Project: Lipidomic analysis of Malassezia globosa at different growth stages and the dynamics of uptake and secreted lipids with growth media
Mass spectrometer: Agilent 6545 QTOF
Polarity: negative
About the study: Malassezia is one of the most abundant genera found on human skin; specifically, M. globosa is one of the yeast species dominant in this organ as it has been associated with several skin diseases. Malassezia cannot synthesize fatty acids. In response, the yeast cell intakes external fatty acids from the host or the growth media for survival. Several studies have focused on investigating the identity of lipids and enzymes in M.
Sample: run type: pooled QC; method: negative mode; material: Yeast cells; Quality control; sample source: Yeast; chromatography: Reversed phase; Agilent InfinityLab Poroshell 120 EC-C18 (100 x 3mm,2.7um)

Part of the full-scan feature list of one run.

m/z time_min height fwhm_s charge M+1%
106.041 5.41 1.1e3 2 - -
155.874 5.48 1.3e3 6 - -
220.027 5.48 1.2e3 2 - -
175.004 5.49 1.9e3 5 - -
161.004 5.53 1.4e3 6 - -
277.218 5.53 2.2e3 4 - -
172.831 5.57 2.9e3 19 - -
201.023 5.59 1.4e3 2 - -
249.021 5.62 1.6e3 3 - -
115.920 5.63 1.1e3 4 - -
219.029 5.65 1.6e3 4 - -
146.965 5.68 1.1e3 6 - -
190.019 5.77 1.2e3 3 - -
220.026 5.78 1.1e3 1 - -
255.234 5.79 1.6e3 7 - -
227.202 5.79 1.7e3 4 - -
119.025 5.80 1.1e3 6 - -
155.874 5.80 1.5e3 2 - -
146.012 5.81 1.1e3 4 - -
187.004 5.82 1.4e3 7 - -
133.009 5.85 2.1e3 2 - -
925.580 5.86 1.2e3 3 1 41
104.021 5.86 1.0e3 6 - -
837.524 5.88 1.3e3 5 1 44
104.997 5.88 1.0e3 3 - -
881.549 5.89 1.1e3 4 - -
132.013 5.89 1.5e3 10 - -
149.005 5.89 1.1e3 2 - -
384.294 5.90 1.4e3 4 - -
139.007 5.91 1.2e3 5 - -
428.301 5.91 1.3e3 4 1 36
403.282 5.91 1.3e3 4 - -
408.275 5.93 1.7e3 4 - -
425.264 5.93 1.1e3 4 - -
401.293 5.94 1.7e3 5 - -
220.028 5.94 1.1e3 14 - -
402.295 5.94 1.0e3 4 - -
248.024 5.95 1.5e3 3 - -
354.303 5.95 1.2e3 3 - -
233.009 6.00 1.7e3 5 - -
174.828 6.00 1.7e3 4 - -
161.005 6.01 1.1e3 5 - -
107.025 6.02 1.5e3 5 - -
753.502 6.06 1.2e3 4 1 49
797.528 6.06 1.0e3 3 - -
232.013 6.07 1.6e3 4 - -
969.007 6.07 1.1e3 3 - -
167.836 6.08 1.1e3 15 - -
709.475 6.09 1.7e3 3 1 49
165.979 6.10 3.0e3 2 1 12
231.012 6.11 1.1e3 4 - -
665.451 6.11 3.0e3 4 - -
109.041 6.11 1.6e3 3 - -
148.008 6.13 1.1e3 5 - -
186.007 6.16 1.5e3 4 - -
116.026 6.17 2.0e3 2 - -
246.027 6.18 1.4e3 3 - -
191.016 6.19 1.0e3 3 - -
328.238 6.20 1.5e3 3 - -
303.234 6.21 1.2e3 3 - -
247.025 6.24 1.4e3 27 - -
415.270 6.25 2.5e3 4 1 26
413.272 6.25 2.3e3 4 - -
175.021 6.25 1.4e3 4 - -
371.262 6.25 1.6e3 4 1 32
325.257 6.25 1.3e3 3 1 36
457.279 6.25 1.2e3 4 1 43
414.274 6.26 1.7e3 3 - -
201.023 6.26 2.3e3 5 - -
249.021 6.26 2.0e3 5 - -
412.275 6.26 1.6e3 4 - -
385.259 6.26 1.3e3 3 - -
174.024 6.27 1.7e3 3 - -
177.017 6.29 1.5e3 2 - -
207.010 6.31 1.0e3 11 - -
218.032 6.32 1.5e3 3 - -
187.004 6.34 1.6e3 3 - -
103.002 6.34 1.2e3 5 - -
822.589 6.34 1.2e3 4 - -
105.017 6.34 1.6e3 3 - -
823.594 6.35 1.4e3 1 - -
176.019 6.35 1.1e3 3 - -
380.318 6.35 1.3e3 4 - -
429.268 6.41 2.3e3 4 1 36
428.318 6.41 1.2e3 4 - -
417.323 6.41 1.2e3 5 - -
115.921 6.41 1.7e3 3 - -
354.304 6.41 1.2e3 2 - -
337.207 6.42 1.3e3 4 - -
423.295 6.42 1.7e3 3 - -
421.228 6.42 1.6e3 4 1 30
253.218 6.43 2.4e3 3 - -
265.149 6.43 1.2e3 3 - -
395.264 6.43 1.1e3 4 - -
487.310 6.44 1.4e3 11 - -
223.029 6.44 1.3e3 5 - -
297.154 6.44 1.2e3 5 - -
293.179 6.44 2.6e3 4 1 21
409.280 6.44 2.0e3 4 1 35
239.060 6.44 1.7e3 5 - -
165.041 6.44 1.1e3 2 - -
139.007 6.45 1.3e3 4 - -
143.901 6.45 1.2e3 7 - -
313.218 6.46 1.0e3 6 - -
822.591 6.47 1.3e3 3 - -
514.326 6.47 1.1e3 2 - -
133.010 6.49 1.9e3 4 - -
174.007 6.50 2.2e3 7 - -
132.013 6.50 1.9e3 3 - -
248.025 6.50 1.8e3 3 - -
116.025 6.50 1.4e3 3 - -
187.003 6.51 1.8e3 6 - -
201.023 6.51 1.7e3 4 - -
149.004 6.51 1.2e3 4 - -
220.027 6.51 1.1e3 3 - -
130.000 6.52 2.3e3 8 - -
354.303 6.52 2.3e3 3 1 39
249.021 6.52 1.8e3 8 - -
247.026 6.52 1.3e3 8 - -
171.831 6.52 1.0e3 7 - -
175.004 6.54 2.6e3 8 - -
702.532 6.54 1.1e3 3 1 49
186.007 6.55 1.6e3 4 - -
174.024 6.55 1.4e3 6 - -
982.990 6.55 2.8e3 7 1 22
175.021 6.55 1.6e3 5 - -
173.011 6.55 1.0e3 5 - -
128.998 6.56 1.3e3 4 - -
161.005 6.56 1.1e3 3 - -
160.011 6.56 1.1e3 7 - -
486.313 6.57 1.1e3 8 - -
107.025 6.58 1.2e3 11 - -
159.026 6.59 1.1e3 5 - -
337.206 6.59 1.3e3 7 - -
417.323 6.60 1.4e3 6 1 45
159.029 6.60 1.3e3 5 - -
340.204 6.60 1.2e3 7 - -
293.179 6.60 2.7e3 4 - -
783.546 6.60 2.4e3 3 1 64
542.283 6.60 1.4e3 4 - -
503.283 6.60 1.4e3 2 - -
424.297 6.60 1.4e3 2 - -
781.554 6.60 1.2e3 3 - -
423.295 6.61 2.8e3 3 - -
485.329 6.61 2.3e3 4 - -
475.272 6.61 2.3e3 4 - -
514.285 6.61 2.3e3 3 - -
782.550 6.61 2.0e3 3 - -
459.278 6.61 1.8e3 4 - -
139.007 6.61 1.7e3 4 - -
421.228 6.61 1.6e3 3 - -
738.540 6.61 1.6e3 3 - -
530.300 6.61 1.6e3 3 - -
809.543 6.61 1.5e3 2 - -
827.537 6.61 1.4e3 2 1 47
395.264 6.61 1.4e3 3 - -
313.218 6.61 1.2e3 4 - -
513.279 6.61 1.1e3 2 - -
441.288 6.61 1.1e3 3 - -
158.975 6.61 1.0e3 2 - -
541.288 6.61 1.0e3 3 - -
414.273 6.61 2.7e3 3 - -
427.289 6.61 2.5e3 3 - -
375.276 6.61 2.0e3 3 - -
755.549 6.61 1.9e3 3 1 53
543.280 6.61 1.9e3 4 1 38
811.540 6.61 1.9e3 2 1 46
810.545 6.61 1.7e3 2 - -
458.280 6.61 1.5e3 2 - -
826.538 6.61 1.3e3 2 - -
488.284 6.61 1.2e3 2 - -
754.552 6.61 1.2e3 2 - -
808.545 6.61 1.0e3 3 - -
500.273 6.62 2.8e3 3 - -
531.297 6.62 2.0e3 2 1 45
409.280 6.62 2.0e3 5 1 38
484.333 6.62 1.9e3 4 - -
449.285 6.62 1.6e3 4 - -
265.149 6.62 1.4e3 3 - -
218.929 6.62 1.3e3 4 - -
187.022 6.62 1.2e3 2 - -
499.275 6.62 1.2e3 4 - -
169.833 6.62 1.1e3 4 - -
313.079 6.62 1.1e3 4 - -
489.280 6.63 2.1e3 3 1 37
132.923 6.63 1.4e3 10 - -
339.328 6.64 1.4e3 3 - -
663.505 6.64 1.3e3 2 1 36
109.041 6.64 1.7e3 6 - -
191.016 6.65 1.5e3 1 - -
438.254 6.66 2.1e3 3 - -
239.060 6.66 1.5e3 6 - -
439.251 6.66 2.4e3 3 1 33
483.258 6.66 1.6e3 3 1 34
482.261 6.66 1.3e3 4 - -
104.021 6.66 1.2e3 4 - -
303.235 6.67 1.2e3 7 - -
218.031 6.67 1.5e3 24 - -
241.218 6.68 1.2e3 3 - -
143.902 6.69 1.5e3 1 - -
264.966 6.70 1.0e3 4 - -
140.025 6.70 1.0e3 3 - -
262.038 6.71 1.1e3 9 - -
174.828 6.72 1.4e3 3 - -
223.028 6.73 1.2e3 2 - -
649.130 6.74 1.2e3 2 - -
172.830 6.75 2.4e3 9 - -
104.997 6.76 1.5e3 3 - -
161.004 6.77 1.1e3 8 - -
728.551 6.77 1.0e3 3 1 52
220.028 6.79 1.1e3 5 - -
147.009 6.82 1.8e3 3 - -
982.990 6.83 2.7e3 36 - -
248.025 6.83 2.2e3 3 - -
232.013 6.83 1.7e3 4 - -
245.029 6.85 1.0e3 14 - -
175.003 6.86 2.9e3 37 - -
249.021 6.86 2.3e3 10 - -
233.009 6.86 2.1e3 12 - -
105.018 6.86 1.6e3 2 - -
394.335 6.87 2.3e3 4 1 32
187.003 6.87 1.9e3 7 - -
234.026 6.87 1.3e3 5 - -
149.004 6.87 1.3e3 4 - -
247.024 6.90 1.7e3 10 - -
267.233 6.93 1.6e3 3 - -
175.021 6.93 1.5e3 25 - -
132.923 6.94 1.4e3 4 - -
132.020 6.94 1.1e3 4 - -
191.016 6.96 1.6e3 7 - -
113.003 6.96 1.5e3 7 - -
515.323 6.98 2.0e3 4 - -
231.011 6.98 1.1e3 4 - -
221.025 6.99 1.1e3 19 - -
230.015 7.02 1.2e3 4 - -
247.023 7.03 1.1e3 3 - -
516.324 7.03 1.3e3 7 - -
488.310 7.03 1.1e3 3 - -
305.250 7.04 3.1e3 3 - -
245.029 7.05 1.1e3 7 - -
186.007 7.05 1.6e3 4 - -
159.022 7.06 1.2e3 2 - -
119.025 7.07 1.2e3 3 - -
174.828 7.07 1.2e3 6 - -
206.015 7.07 1.1e3 4 - -
207.010 7.08 1.3e3 10 - -
231.013 7.08 1.1e3 7 - -
235.022 7.09 1.2e3 9 - -
246.027 7.10 1.4e3 15 - -
635.133 7.10 1.9e3 3 1 53
634.135 7.10 1.3e3 3 - -
662.148 7.11 1.1e3 2 - -
663.144 7.11 1.1e3 3 1 54
189.022 7.11 1.1e3 3 - -
128.998 7.12 1.2e3 5 - -
177.002 7.12 1.0e3 3 - -
174.024 7.12 1.8e3 3 - -
109.040 7.13 1.9e3 2 - -
724.518 7.13 1.8e3 3 1 60
112.006 7.13 1.1e3 4 - -
146.013 7.15 1.5e3 3 - -
149.005 7.15 1.1e3 6 - -
514.326 7.16 1.6e3 27 - -
219.029 7.17 1.4e3 13 - -
488.313 7.17 1.4e3 25 - -
247.023 7.17 1.1e3 2 - -
176.020 7.17 1.1e3 6 - -
201.023 7.18 1.9e3 37 - -
206.016 7.18 1.0e3 2 - -
174.007 7.23 2.3e3 28 - -
129.021 7.23 1.6e3 5 - -
530.320 7.23 1.4e3 4 - -
234.026 7.24 1.1e3 4 - -
221.023 7.25 1.2e3 4 - -
157.015 7.25 3.0e3 12 - -
473.350 7.25 1.1e3 4 - -
103.002 7.26 1.3e3 4 - -
177.017 7.26 1.3e3 3 - -
486.313 7.26 2.2e3 22 - -
247.025 7.28 1.6e3 8 - -
116.026 7.29 1.2e3 4 - -
223.029 7.30 1.9e3 5 - -
240.062 7.30 1.1e3 5 - -
674.501 7.31 1.1e3 4 - -
430.333 7.31 1.2e3 3 - -
439.344 7.31 1.1e3 3 - -
370.297 7.31 1.0e3 4 - -
303.201 7.32 1.3e3 3 - -
481.335 7.32 1.2e3 5 - -
396.267 7.32 1.2e3 2 - -
745.612 7.32 2.7e3 4 1 67
459.257 7.32 2.6e3 2 - -
458.260 7.32 2.4e3 4 - -
583.478 7.32 2.4e3 3 - -
381.233 7.32 2.1e3 3 - -
459.295 7.32 1.9e3 4 - -
239.096 7.32 1.7e3 3 - -
321.211 7.32 1.6e3 2 - -
641.483 7.32 1.6e3 1 - -
596.478 7.32 1.6e3 2 - -
368.317 7.32 1.5e3 3 - -
355.160 7.32 1.4e3 3 1 38
157.014 7.32 1.2e3 2 - -
443.302 7.32 1.1e3 3 - -
473.310 7.32 1.1e3 4 - -
435.295 7.32 1.1e3 2 - -
429.268 7.32 1.0e3 6 - -
381.248 7.32 1.0e3 4 - -
624.489 7.33 2.8e3 2 - -
373.242 7.33 2.8e3 3 - -
625.486 7.33 2.7e3 2 1 50
413.258 7.33 2.5e3 3 - -
256.252 7.33 2.5e3 4 - -
451.326 7.33 2.4e3 4 1 43
301.239 7.33 2.4e3 3 - -
421.227 7.33 2.4e3 3 1 40
443.246 7.33 2.3e3 2 - -
451.293 7.33 2.2e3 4 1 42
309.175 7.33 2.1e3 4 - -
389.253 7.33 1.8e3 2 - -
457.300 7.33 1.6e3 5 1 43
281.249 7.33 1.6e3 7 - -
431.246 7.33 1.5e3 5 - -
425.259 7.33 1.5e3 2 - -
668.497 7.33 1.4e3 2 - -
669.495 7.33 1.4e3 3 1 36
667.533 7.33 1.3e3 3 1 42
353.217 7.33 1.1e3 2 - -
401.234 7.33 1.1e3 3 - -
431.262 7.33 1.1e3 2 - -
793.714 7.33 1.0e3 2 1 46
473.284 7.33 1.0e3 3 - -
395.264 7.33 2.5e3 3 - -
323.221 7.33 2.0e3 3 - -
139.007 7.33 1.6e3 3 - -
489.280 7.33 1.6e3 5 - -
275.169 7.33 1.4e3 3 - -
457.264 7.33 1.3e3 3 - -
256.267 7.33 1.2e3 4 - -
533.458 7.33 1.0e3 3 - -
297.154 7.34 2.6e3 3 1 26
313.219 7.34 1.2e3 5 - -
165.041 7.34 1.8e3 6 - -
416.327 7.34 1.1e3 5 - -
313.079 7.35 1.6e3 6 - -
565.379 7.35 1.4e3 3 1 35
239.060 7.36 2.5e3 5 - -
299.026 7.36 1.2e3 4 - -
219.028 7.39 1.6e3 5 - -
174.024 7.39 1.4e3 8 - -
982.990 7.40 2.4e3 9 1 27
157.015 7.40 2.3e3 9 - -
147.008 7.41 1.5e3 8 - -
219.030 7.41 1.1e3 4 - -
113.003 7.42 1.2e3 7 - -
160.008 7.42 1.2e3 3 - -
143.901 7.42 1.4e3 3 - -
218.928 7.42 1.3e3 4 - -
130.000 7.43 2.3e3 8 - -
175.021 7.44 1.8e3 4 - -
514.325 7.44 1.7e3 8 - -
232.013 7.44 1.3e3 7 - -
132.867 7.44 3.1e3 9 - -
201.022 7.44 1.8e3 8 - -
112.006 7.44 1.1e3 6 - -
186.007 7.45 1.5e3 3 - -
187.004 7.46 2.1e3 4 - -
103.001 7.46 1.3e3 2 - -
136.863 7.46 1.1e3 9 - -
233.009 7.46 2.1e3 3 - -
515.322 7.47 2.4e3 8 - -
249.021 7.47 1.8e3 8 - -
248.025 7.47 1.7e3 9 - -
220.028 7.47 1.1e3 4 - -
246.027 7.47 1.1e3 7 - -
168.836 7.47 1.3e3 7 - -
486.313 7.48 3.0e3 8 - -
700.517 7.48 2.0e3 3 1 50
175.004 7.48 2.5e3 8 - -
105.017 7.48 2.2e3 6 - -
129.021 7.48 1.5e3 2 - -
247.025 7.48 1.4e3 8 - -
235.023 7.48 1.1e3 8 - -
174.007 7.49 2.0e3 8 - -
132.014 7.50 1.7e3 6 - -
132.923 7.51 1.9e3 2 - -
468.265 7.51 1.1e3 5 - -
240.061 7.52 1.1e3 4 - -
223.029 7.52 2.5e3 5 - -
139.007 7.52 1.5e3 2 - -
315.077 7.52 1.5e3 4 - -
299.027 7.52 1.3e3 4 - -
484.277 7.53 1.9e3 6 - -
410.329 7.53 1.5e3 4 - -
294.181 7.53 1.3e3 3 - -
456.264 7.53 1.1e3 6 - -
483.279 7.53 1.1e3 6 - -
349.237 7.53 2.6e3 3 1 28
133.011 7.53 2.5e3 9 - -
412.257 7.53 2.4e3 3 - -
